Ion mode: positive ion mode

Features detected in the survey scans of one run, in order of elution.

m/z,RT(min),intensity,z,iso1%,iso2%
115.967,4.71,1.5e1,-,-,-
130.010,4.71,1.1e1,-,-,-
448.097,4.72,2.6e1,-,-,-
100.507,4.72,9.1e0,-,-,-
110.019,4.73,1.9e1,-,-,-
110.518,4.73,3.0e0,-,-,-
145.937,4.74,1.4e1,-,-,-
156.968,4.74,1.3e1,-,-,-
655.184,4.74,3.5e1,-,-,-
169.983,4.74,1.9e1,-,-,-
154.991,4.74,1.7e1,-,-,-
111.519,4.74,6.1e0,-,-,-
139.974,4.75,8.1e0,-,-,-
100.510,4.77,1.4e1,-,-,-
111.987,4.79,1.4e1,-,-,-
102.014,4.79,6.7e0,-,-,-
114.976,4.79,1.3e1,-,-,-
139.023,4.79,3.0e0,-,-,-
677.202,4.80,3.7e1,-,-,-
577.156,4.83,3.2e1,-,-,-
652.412,4.83,1.4e1,-,-,-
900.152,4.84,1.6e1,-,-,-
595.164,4.85,3.5e1,-,-,-
679.084,4.85,3.4e1,-,-,-
147.045,4.85,2.3e1,-,-,-
126.950,4.85,5.1e0,-,-,-
1601.453,4.85,2.2e1,-,-,-
428.578,4.85,1.7e1,-,-,-
817.214,4.85,1.2e1,-,-,-
1625.379,4.86,3.9e1,-,-,-
429.070,4.86,1.8e1,-,-,-
565.159,4.86,1.3e1,-,-,-
793.199,4.87,3.5e1,-,-,-
785.186,4.87,1.9e1,-,-,-
824.629,4.87,1.4e1,-,-,-
1595.355,4.88,2.5e1,-,-,-
797.678,4.88,1.7e1,-,-,-
625.202,4.90,1.5e1,-,-,-
112.955,4.90,1.4e1,-,-,-
141.964,4.90,3.8e1,-,-,-
112.018,4.90,1.8e1,-,-,-
321.059,4.92,5.8e0,-,-,-
159.970,4.93,9.1e0,-,-,-
130.011,4.96,8.1e0,-,-,-
433.106,4.96,8.1e0,-,-,-
112.521,4.96,6.1e0,-,-,-
110.019,4.96,1.4e1,-,-,-
113.015,4.97,5.1e0,-,-,-
596.153,4.98,1.2e1,-,-,-
143.037,4.98,4.4e0,-,-,-
111.981,4.99,1.6e1,-,-,-
991.275,4.99,1.4e1,-,-,-
515.194,4.99,9.1e0,-,-,-
285.172,5.00,3.3e1,-,-,-
114.076,5.00,2.6e0,-,-,-
624.281,5.01,2.5e1,-,-,-
111.986,5.01,2.2e1,-,-,-
114.971,5.01,1.1e1,-,-,-
638.184,5.01,2.1e1,-,-,-
734.138,5.02,7.9e0,-,-,-
695.205,5.02,5.1e0,-,-,-
594.269,5.04,1.6e1,-,-,-
237.115,5.04,1.3e1,-,-,-
493.142,5.04,1.3e1,-,-,-
179.995,5.06,4.1e0,-,-,-
129.958,5.06,3.0e0,-,-,-
102.014,5.08,1.3e1,-,-,-
115.966,5.10,1.6e1,-,-,-
202.947,5.10,3.0e0,-,-,-
112.519,5.11,3.0e0,-,-,-
112.018,5.12,2.3e1,-,-,-
124.956,5.12,3.0e0,-,-,-
158.006,5.12,2.1e1,-,-,-
594.263,5.12,2.0e1,-,-,-
110.021,5.12,1.8e1,-,-,-
154.985,5.12,1.6e1,-,-,-
788.205,5.14,2.1e1,-,-,-
156.971,5.17,1.3e1,-,-,-
117.935,5.17,8.1e0,-,-,-
159.965,5.18,1.3e1,-,-,-
155.988,5.19,5.1e0,-,-,-
169.978,5.20,1.3e1,-,-,-
154.989,5.20,1.1e1,-,-,-
655.184,5.20,1.0e1,-,-,-
100.509,5.22,1.6e1,-,-,-
130.007,5.22,9.4e0,-,-,-
123.043,5.23,1.5e1,-,-,-
247.986,5.23,1.1e1,-,-,-
105.035,5.23,1.8e1,-,-,-
154.979,5.23,1.6e1,-,-,-
891.183,5.26,3.7e1,1,43,-
858.182,5.26,1.5e1,-,-,-
149.021,5.26,8.7e0,-,-,-
158.007,5.27,2.0e1,-,-,-
757.211,5.28,3.5e1,-,-,-
590.083,5.28,3.1e1,-,-,-
589.092,5.28,2.1e1,-,-,-
1017.283,5.28,1.1e1,-,-,-
522.255,5.29,2.6e1,-,-,-
139.987,5.29,1.1e1,-,-,-
